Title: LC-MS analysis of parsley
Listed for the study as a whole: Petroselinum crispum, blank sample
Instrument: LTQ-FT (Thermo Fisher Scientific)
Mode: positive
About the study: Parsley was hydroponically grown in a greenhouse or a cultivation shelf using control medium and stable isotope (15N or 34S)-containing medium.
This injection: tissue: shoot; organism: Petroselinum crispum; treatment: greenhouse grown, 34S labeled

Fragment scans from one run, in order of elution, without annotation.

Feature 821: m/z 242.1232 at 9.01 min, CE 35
minor, 5-20%: 121.978 136.130 183.080 195.026 197.012 206.049 214.064 221.176 229.289
major, 20-50%: 182.096 200.213 224.140 225.131
dominant, 50-100%: 200.832

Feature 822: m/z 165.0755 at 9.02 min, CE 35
trace, 0-5%: 86.950 90.897 98.945 109.127 110.983 119.126 120.964 123.090
minor, 5-20%: 68.929 137.049
major, 20-50%: 129.013
dominant, 50-100%: 146.947

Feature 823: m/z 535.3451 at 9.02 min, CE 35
trace, 0-5%: 247.018 264.955 362.667 440.851 471.369 515.545 520.033
minor, 5-20%: 267.154 438.262
major, 20-50%: 281.151
dominant, 50-100%: 519.185

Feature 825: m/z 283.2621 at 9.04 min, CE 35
minor, 5-20%: 94.997 108.903 123.067 133.091 135.108 149.174 151.116 213.058 241.035 241.928 267.068
major, 20-50%: 237.034 247.248
dominant, 50-100%: 265.181

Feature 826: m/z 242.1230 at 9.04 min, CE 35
minor, 5-20%: 145.859 149.045 164.064 171.150 183.185 195.977 198.224
major, 20-50%: 182.002 200.092 206.245 214.140 225.134
dominant, 50-100%: 201.003 224.079

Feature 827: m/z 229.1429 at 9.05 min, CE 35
trace, 0-5%: 83.105 111.034 141.028 155.052 169.116 173.220 212.009
minor, 5-20%: 128.972 183.019 193.108 201.213
major, 20-50%: 146.978 187.824
dominant, 50-100%: 210.989

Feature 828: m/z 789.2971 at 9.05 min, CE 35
major, 20-50%: 690.780 701.769 770.835
dominant, 50-100%: 703.705

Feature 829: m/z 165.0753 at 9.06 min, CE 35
trace, 0-5%: 81.043 82.888 94.870 98.987 109.068 121.003 122.971 137.100
minor, 5-20%: 68.960 111.029
major, 20-50%: 128.981
dominant, 50-100%: 146.963

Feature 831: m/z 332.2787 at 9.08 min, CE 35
trace, 0-5%: 185.996 258.106 271.724 314.972
minor, 5-20%: 244.823 255.728 273.700 289.728 292.123 297.197 313.237
major, 20-50%: 272.914 290.843
dominant, 50-100%: 313.992

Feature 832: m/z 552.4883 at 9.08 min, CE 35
major, 20-50%: 221.135 254.953 454.191 505.917 535.321
dominant, 50-100%: 467.110 493.042 506.599 534.522

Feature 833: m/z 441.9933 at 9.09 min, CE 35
minor, 5-20%: 137.084 315.236 315.966
major, 20-50%: 189.941 275.853
dominant, 50-100%: 383.093 395.958

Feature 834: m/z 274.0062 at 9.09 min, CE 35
minor, 5-20%: 147.107 149.050 163.096 188.030 200.046 215.009 226.181 227.765 229.218 229.948 249.929 251.039
major, 20-50%: 233.024
dominant, 50-100%: 256.109

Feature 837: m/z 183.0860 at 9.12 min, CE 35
trace, 0-5%: 68.933 104.922 111.013 122.984 129.044 159.813
major, 20-50%: 147.038 164.952
dominant, 50-100%: 141.818

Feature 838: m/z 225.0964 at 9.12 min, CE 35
trace, 0-5%: 211.095
minor, 5-20%: 104.857 142.982 147.071 165.044 179.052 181.175 189.058 196.990 208.148
major, 20-50%: 182.870 183.962 209.083
dominant, 50-100%: 207.013

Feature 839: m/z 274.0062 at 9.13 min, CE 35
minor, 5-20%: 163.103 230.143
major, 20-50%: 135.051 149.020 213.959 214.994 217.088 226.170 246.279 255.154 257.019
dominant, 50-100%: 227.957 232.958 256.101

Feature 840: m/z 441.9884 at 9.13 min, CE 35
minor, 5-20%: 351.911 397.439 419.265 421.702
major, 20-50%: 263.129 291.097 363.398 367.894 383.352 386.063 399.834 403.877
dominant, 50-100%: 400.873 423.359

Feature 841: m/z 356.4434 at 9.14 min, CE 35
trace, 0-5%: 197.086 268.143 302.903
minor, 5-20%: 236.861 258.787 267.094 282.151 297.111 310.055 311.376 314.172 339.026
major, 20-50%: 315.074
dominant, 50-100%: 338.312

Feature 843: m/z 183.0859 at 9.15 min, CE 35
trace, 0-5%: 104.967 111.068 123.091 128.970
minor, 5-20%: 146.952
major, 20-50%: 165.001
dominant, 50-100%: 141.822

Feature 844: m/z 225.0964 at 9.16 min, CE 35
minor, 5-20%: 147.008 155.052 165.084 166.965 179.092 182.895 189.147 197.137 203.953
major, 20-50%: 104.960 208.052
dominant, 50-100%: 183.980 206.950 209.022

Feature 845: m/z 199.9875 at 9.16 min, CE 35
trace, 0-5%: 81.876 82.890 97.059 100.037 111.016 111.979 122.079 126.022 139.096 164.056 176.794 182.076 183.091
dominant, 50-100%: 158.918

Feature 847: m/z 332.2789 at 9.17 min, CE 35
minor, 5-20%: 122.857 235.259 270.164 272.282 291.780 295.151 315.169
major, 20-50%: 269.221 273.215 285.972 287.052
dominant, 50-100%: 287.932 290.891 313.860

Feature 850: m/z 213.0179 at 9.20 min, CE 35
trace, 0-5%: 181.199 184.997
minor, 5-20%: 68.963 88.001 129.012 138.946 155.138 168.837 171.988 176.992 182.995 200.865
dominant, 50-100%: 166.816 194.996

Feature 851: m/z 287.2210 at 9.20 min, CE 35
minor, 5-20%: 161.043 201.117 214.939 222.886 227.168 231.058 244.969 259.107
major, 20-50%: 174.898 225.010 241.015 246.025
dominant, 50-100%: 202.901 269.237

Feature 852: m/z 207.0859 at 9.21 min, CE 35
trace, 0-5%: 147.867 164.871 165.895 176.072
minor, 5-20%: 129.027 131.169 146.890 160.983 179.071
major, 20-50%: 88.946 145.014
dominant, 50-100%: 133.064 151.064 188.989

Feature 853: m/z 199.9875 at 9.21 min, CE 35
trace, 0-5%: 81.989 83.000 98.008 107.971 110.959 122.128 155.968 164.069 171.993 176.797 182.923 188.186
minor, 5-20%: 182.082
dominant, 50-100%: 158.801

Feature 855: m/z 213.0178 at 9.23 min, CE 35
minor, 5-20%: 88.034 95.061 148.943 153.025 154.990 169.066 177.081 181.086 182.997 185.010 201.053
major, 20-50%: 172.074
dominant, 50-100%: 166.939 195.155

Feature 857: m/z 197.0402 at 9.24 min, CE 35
minor, 5-20%: 92.868 119.095 123.109 137.037 152.942 155.133 155.947 161.067 169.072 185.184
major, 20-50%: 104.979 135.093 150.992
dominant, 50-100%: 179.145

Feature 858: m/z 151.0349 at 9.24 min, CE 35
trace, 0-5%: 127.830 130.440
dominant, 50-100%: 109.851

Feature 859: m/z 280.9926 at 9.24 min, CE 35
minor, 5-20%: 222.009 237.073 245.193 250.986 252.951 255.223 257.833 262.149
major, 20-50%: 165.113 234.805 248.977
dominant, 50-100%: 239.911 263.178 265.148

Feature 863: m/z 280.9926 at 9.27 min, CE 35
minor, 5-20%: 137.089 165.126 223.135 245.179 252.908 259.921 267.061 269.225
major, 20-50%: 236.985 239.061
dominant, 50-100%: 235.035 239.879 263.186 265.026
